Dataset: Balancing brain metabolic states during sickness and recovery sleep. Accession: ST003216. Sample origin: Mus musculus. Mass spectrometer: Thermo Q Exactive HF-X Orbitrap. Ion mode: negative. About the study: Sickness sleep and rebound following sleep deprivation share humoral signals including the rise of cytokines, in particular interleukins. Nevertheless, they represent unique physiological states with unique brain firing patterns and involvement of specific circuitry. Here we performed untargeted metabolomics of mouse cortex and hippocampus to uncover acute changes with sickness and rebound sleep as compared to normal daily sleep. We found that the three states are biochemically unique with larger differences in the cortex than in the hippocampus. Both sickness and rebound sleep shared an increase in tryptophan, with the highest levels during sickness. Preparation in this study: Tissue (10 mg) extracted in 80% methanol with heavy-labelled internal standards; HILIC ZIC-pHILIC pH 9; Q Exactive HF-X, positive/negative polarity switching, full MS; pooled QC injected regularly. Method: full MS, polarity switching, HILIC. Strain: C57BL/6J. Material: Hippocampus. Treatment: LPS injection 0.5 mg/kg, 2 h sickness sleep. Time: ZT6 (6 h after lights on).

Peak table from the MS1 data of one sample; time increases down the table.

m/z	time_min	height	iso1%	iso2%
130.0409	2.93	3.3e6	-	-
163.0625	2.93	3.3e6	-	-
121.0517	2.93	3.3e6	-	-
469.1003	2.93	3.1e6	17	-
131.0361	2.93	3.0e6	-	-
136.0514	2.93	2.9e6	-	-
435.2515	2.93	2.9e6	23	-
110.9756	2.93	2.9e6	-	-
143.0348	2.93	2.8e6	-	-
147.0675	2.93	2.7e6	-	-
118.0410	2.93	2.5e6	-	-
157.0519	2.93	2.5e6	-	-
186.0784	2.93	2.4e6	8	-
148.0515	2.93	2.4e6	-	-
159.0676	2.93	2.2e6	-	-
134.0359	2.93	2.2e6	-	-
111.0563	2.93	2.1e6	-	-
110.0358	2.93	2.0e6	-	-
171.0676	2.93	1.9e6	-	-
150.0671	2.93	1.8e6	-	-
138.0671	2.93	1.8e6	-	-
122.0358	2.93	1.7e6	-	-
172.0627	2.93	1.7e6	-	-
71.0136	2.93	1.4e6	-	-
95.0250	2.93	1.4e6	-	-
494.3251	2.93	1.4e6	22	-
82.0298	2.93	1.3e6	-	-
359.0300	2.93	1.2e6	-	-
192.0698	2.93	1.2e6	-	-
175.0624	2.93	1.2e6	-	-
198.0784	2.93	1.2e6	-	-
177.0780	2.93	1.2e6	-	-
96.0566	2.93	1.1e6	-	-
173.0826	2.93	1.1e6	-	-
97.0406	2.93	1.1e6	-	-
162.0672	2.93	1.0e6	-	-
76.9880	2.93	1.0e6	-	-
68.0141	2.93	1.0e6	-	-
126.0307	2.93	9.5e5	-	-
135.0675	2.93	9.2e5	-	-
99.0199	2.93	9.1e5	-	-
194.0491	2.93	8.9e5	-	-
329.0194	2.93	8.5e5	-	-
464.2779	2.93	8.1e5	-	-
162.0784	2.93	7.8e5	-	-
308.1630	2.93	7.8e5	-	-
108.0202	2.93	7.7e5	-	-
226.1083	2.93	7.6e5	-	-
93.0093	2.93	7.4e5	-	-
123.0675	2.93	7.3e5	-	-
86.0247	2.93	7.2e5	-	-
225.0887	2.93	6.9e5	-	-
149.0467	2.93	6.9e5	-	-
148.0627	2.93	6.3e5	-	-
227.1400	2.93	6.2e5	-	-
190.0733	2.93	6.2e5	-	-
184.0626	2.93	6.1e5	-	-
293.1503	2.93	5.7e5	-	-
216.0889	2.93	5.5e5	-	-
187.0619	2.93	5.5e5	-	-
451.0900	2.93	5.4e5	-	-
65.9984	2.93	5.2e5	-	-
261.1342	2.93	4.9e5	-	-
253.2171	2.93	4.8e5	-	-
173.0461	2.93	4.8e5	-	-
133.0406	2.93	4.4e5	-	-
202.0733	2.93	4.4e5	-	-
201.0889	2.93	4.0e5	-	-
112.9992	2.93	3.8e5	-	-
180.0192	2.93	3.8e5	-	-
199.0736	2.93	3.7e5	-	-
114.0195	2.93	3.7e5	-	-
183.0668	2.93	3.6e5	-	-
152.9957	2.93	3.2e5	-	-
94.0297	2.93	3.0e5	-	-
152.0464	2.93	3.0e5	-	-
84.0454	2.93	3.0e5	-	-
151.0623	2.93	3.0e5	-	-
138.0307	2.93	2.9e5	-	-
125.0243	2.93	2.9e5	-	-
214.0733	2.93	2.9e5	-	-
187.1087	2.95	3.6e6	-	-
134.0471	2.95	2.9e6	-	-
111.0087	2.95	2.8e6	-	-
217.1192	2.95	2.7e6	-	-
180.0335	2.95	1.9e6	-	-
111.0199	2.95	1.8e6	-	-
99.0087	2.95	1.8e6	-	-
129.0556	2.95	1.7e6	-	-
131.0712	2.95	1.5e6	-	-
137.0355	2.95	1.5e6	-	-
144.0665	2.95	1.1e6	-	-
131.0348	2.95	1.1e6	-	-
160.0617	2.95	1.0e6	-	-
325.5774	2.95	9.1e5	-	-
258.1457	2.95	9.0e5	-	-
170.0821	2.95	8.9e5	-	-
143.0712	2.95	8.7e5	-	-
145.0504	2.95	8.5e5	-	-
156.0665	2.95	8.3e5	-	-
192.0335	2.95	8.1e5	-	-
158.0458	2.95	7.9e5	-	-
133.0869	2.95	7.8e5	-	-
159.1025	2.95	7.6e5	-	-
165.0555	2.95	7.5e5	-	-
247.1186	2.95	7.4e5	-	-
188.0564	2.95	7.4e5	-	-
468.1039	2.95	7.1e5	-	-
113.0243	2.95	6.5e5	-	-
220.0647	2.95	6.0e5	-	-
273.0914	2.95	5.9e5	-	-
201.1243	2.95	5.8e5	-	-
142.0507	2.95	5.5e5	-	-
385.1266	2.95	5.4e5	-	-
215.0923	2.95	5.2e5	-	-
233.1028	2.95	5.2e5	-	-
171.0660	2.95	5.2e5	-	-
98.0246	2.95	4.9e5	-	-
201.1131	2.95	4.8e5	-	-
187.0974	2.95	4.5e5	-	-
251.1038	2.95	4.4e5	-	-
185.0453	2.95	4.2e5	-	-
231.1350	2.95	4.1e5	-	-
201.0770	2.95	3.9e5	-	-
155.0713	2.95	3.9e5	-	-
99.0450	2.95	3.7e5	-	-
156.0300	2.95	3.7e5	-	-
127.0399	2.95	3.5e5	-	-
112.0403	2.95	3.3e5	-	-
141.0556	2.95	3.1e5	-	-
274.0755	2.95	3.1e5	-	-
228.0887	2.95	2.9e5	-	-
151.0511	2.97	1.7e6	-	-
199.1702	2.97	1.3e6	-	-
306.0763	2.97	1.1e6	-	-
241.0830	2.97	6.5e5	-	-
470.1963	2.97	5.4e5	-	-
568.2683	2.97	4.3e5	27	-
472.2121	2.97	4.2e5	-	-
474.1915	2.97	3.3e5	-	-
437.0741	2.97	3.1e5	-	-
130.0508	2.99	2.1e6	-	-
189.0338	2.99	5.3e5	-	-
88.0404	3.00	4.7e5	-	-
378.2412	3.02	1.5e6	21	-
432.1806	3.02	9.7e5	19	-
917.4804	3.02	3.3e5	-	-
143.1076	3.04	3.4e6	-	-
138.0195	3.04	3.3e6	-	-
129.0920	3.04	2.5e6	-	-
166.0177	3.04	2.4e6	-	-
84.0090	3.04	1.1e6	-	-
93.0344	3.06	4.1e6	-	-
917.9819	3.10	4.1e5	61	-
87.0087	3.12	1.9e6	-	-
145.0515	3.13	3.3e5	-	-
121.0293	3.15	4.4e6	-	-
187.0417	3.15	2.0e6	-	-
146.0821	3.15	3.8e5	-	-
87.0452	3.17	3.7e6	-	-
138.0195	3.17	3.4e6	-	-
129.0919	3.17	2.5e6	-	-
221.0301	3.17	3.1e5	-	-
117.0192	3.19	6.3e5	-	-
89.0393	3.21	7.1e5	-	-
103.0399	3.23	3.2e6	-	-
168.0135	3.23	3.5e5	-	-
316.1206	3.23	2.9e5	-	-
121.0293	3.25	4.1e6	-	-
107.0362	3.25	1.7e6	-	-
109.0406	3.25	1.4e6	-	-
132.0566	3.25	1.0e6	-	-
163.0623	3.25	7.8e5	-	-
124.0515	3.25	5.1e5	-	-
221.0121	3.25	4.9e5	-	-
133.0517	3.25	4.2e5	-	-
136.0514	3.25	4.1e5	-	-
108.0207	3.25	3.3e5	-	-
150.0671	3.25	3.1e5	-	-
87.0452	3.27	3.4e6	-	-
128.0352	3.27	2.6e6	-	-
309.1123	3.27	3.3e5	-	-
89.0317	3.28	2.1e6	-	-
96.9695	3.28	1.8e6	-	-
89.0311	3.30	3.6e6	-	-
353.1450	3.30	5.8e5	-	-
103.0399	3.34	2.7e6	-	-
111.0198	3.36	4.4e6	8	-
109.0406	3.38	1.5e6	-	-
107.0362	3.38	1.4e6	-	-
132.0566	3.38	1.0e6	-	-
91.0299	3.38	8.4e5	-	-
120.0566	3.38	6.9e5	-	-
163.0621	3.38	5.5e5	-	-
89.0088	3.40	1.4e6	-	-
156.9633	3.42	3.1e5	-	-
89.0289	3.43	2.5e6	12	18
136.0514	3.45	5.8e5	-	-
273.0761	3.45	5.6e5	-	-
159.0667	3.45	3.6e5	-	-
